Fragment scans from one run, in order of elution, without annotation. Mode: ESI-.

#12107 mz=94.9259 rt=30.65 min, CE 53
mass/charge	Int.
58.1887	100
85.8956	95
52.3334	95
51.3974	84

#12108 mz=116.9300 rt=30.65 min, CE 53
mass/charge	Int.
99.9268	100
116.9302	99
73.0296	19
73.9826	10

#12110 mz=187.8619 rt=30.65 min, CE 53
mass/charge	Int.
174.0416	100
91.9749	95
113.0923	90
120.6598	87
68.6588	82
72.4853	81

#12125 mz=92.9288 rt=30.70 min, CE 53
mass/charge	Int.
92.9291	100
65.0145	54
74.0874	36
60.9540	27

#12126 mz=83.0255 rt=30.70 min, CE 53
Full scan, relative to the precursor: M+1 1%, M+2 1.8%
mass/charge	Int.
83.0256	100
57.4529	26
63.0238	26
75.7940	26

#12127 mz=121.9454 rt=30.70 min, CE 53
mass/charge	Int.
61.9882	100
91.9744	12
68.3892	11
117.2722	10
59.7165	9
54.9882	9

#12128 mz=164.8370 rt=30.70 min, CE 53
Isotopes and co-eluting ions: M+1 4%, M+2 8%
mass/charge	Int.
154.5630	100
127.5562	99
122.5506	96
135.2529	89
67.1627	69

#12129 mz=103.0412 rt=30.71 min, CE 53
mass/charge	Int.
94.8403	100
100.2317	99
58.8216	96
65.0270	93
97.6330	86
56.5573	85

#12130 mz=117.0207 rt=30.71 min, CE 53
mass/charge	Int.
99.9267	100
50.3708	14
107.6037	13
54.8829	12
65.6588	11
53.9825	10

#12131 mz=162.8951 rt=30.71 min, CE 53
mass/charge	Int.
67.6764	100
85.5762	99
121.3058	97
61.9884	88
79.6845	87
64.4407	84
78.5862	77

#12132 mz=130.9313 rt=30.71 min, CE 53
mass/charge	Int.
56.3846	100
55.5411	100
50.1569	99

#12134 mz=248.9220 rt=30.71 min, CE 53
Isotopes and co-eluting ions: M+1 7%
mass/charge	Int.
91.9729	100
174.5067	75
88.5452	70
50.1175	61
73.8404	60
50.3187	60
59.8073	56

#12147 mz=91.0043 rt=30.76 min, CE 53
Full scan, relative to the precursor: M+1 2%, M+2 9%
mass/charge	Int.
78.9894	100
61.7699	100
56.7051	92

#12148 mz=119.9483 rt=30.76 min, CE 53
mass/charge	Int.
61.9883	100
86.8056	3
50.8160	3
51.9650	3
54.5998	3

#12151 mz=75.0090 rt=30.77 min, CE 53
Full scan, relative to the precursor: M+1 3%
mass/charge	Int.
75.0090	100
62.5008	36
51.2742	30

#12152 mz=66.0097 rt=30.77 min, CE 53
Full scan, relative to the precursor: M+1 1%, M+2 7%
mass/charge	Int.
66.0098	100
62.4484	4
50.5886	4

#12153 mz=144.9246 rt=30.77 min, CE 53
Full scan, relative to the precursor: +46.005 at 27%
mass/charge	Int.
120.5342	100
142.7605	92
111.3940	91
62.3979	91
72.9924	84
76.8639	75
54.0384	73
53.0719	72

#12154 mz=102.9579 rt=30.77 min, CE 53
mass/charge	Int.
63.7580	100
66.1399	92
53.7443	79

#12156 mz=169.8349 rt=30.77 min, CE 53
mass/charge	Int.
134.8669	100
131.5354	91
90.8888	81
51.6222	70
53.3807	62
51.2019	61

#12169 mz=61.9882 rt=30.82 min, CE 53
mass/charge	Int.
61.9882	100

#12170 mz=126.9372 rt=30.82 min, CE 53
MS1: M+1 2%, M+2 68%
mass/charge	Int.
82.9467	100
69.3429	44
55.6822	43
69.6407	40
123.7771	39
51.8793	35

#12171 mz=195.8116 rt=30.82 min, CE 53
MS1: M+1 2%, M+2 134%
mass/charge	Int.
160.8436	100
64.1243	35
53.7226	29
52.5271	27

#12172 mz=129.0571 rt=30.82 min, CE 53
mass/charge	Int.
57.1331	100
62.4880	92
62.1489	87
60.9735	85

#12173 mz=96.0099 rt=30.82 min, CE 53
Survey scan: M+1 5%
mass/charge	Int.
68.0143	100
96.0100	61
91.9760	44
68.0906	39

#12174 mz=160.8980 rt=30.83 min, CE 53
mass/charge	Int.
121.6054	100
91.9741	79
60.0947	70
149.4836	70
64.5985	68
52.5161	67
50.8612	66
50.5903	65

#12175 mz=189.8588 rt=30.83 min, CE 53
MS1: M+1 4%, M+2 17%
mass/charge	Int.
139.4700	100
68.5029	91
83.2933	88
106.4643	86
74.4770	86
140.0206	84
54.6818	81

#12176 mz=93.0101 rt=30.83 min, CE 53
mass/charge	Int.
65.0146	100
93.0106	88
60.9575	60
56.2615	53
50.5010	50

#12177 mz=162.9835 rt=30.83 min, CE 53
mass/charge	Int.
61.9884	100
91.9736	94
91.0360	84

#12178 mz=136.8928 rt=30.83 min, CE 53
mass/charge	Int.
136.8929	100
111.1369	87
119.8862	83
93.9412	73

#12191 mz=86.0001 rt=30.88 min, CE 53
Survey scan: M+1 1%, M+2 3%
mass/charge	Int.
86.0000	100
65.6750	16
53.0596	15
58.4943	14

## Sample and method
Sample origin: Rattus norvegicus
Acquired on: Thermo Q Exactive Orbitrap
Study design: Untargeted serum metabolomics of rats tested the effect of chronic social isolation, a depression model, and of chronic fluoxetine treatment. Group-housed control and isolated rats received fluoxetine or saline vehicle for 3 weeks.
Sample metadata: treatment: vehicle (saline); material: serum; health: control (group housed); time: 3 weeks treatment; chromatography: HILIC; SeQuant ZIC-HILIC (150 x 2.1mm,5um)
Project: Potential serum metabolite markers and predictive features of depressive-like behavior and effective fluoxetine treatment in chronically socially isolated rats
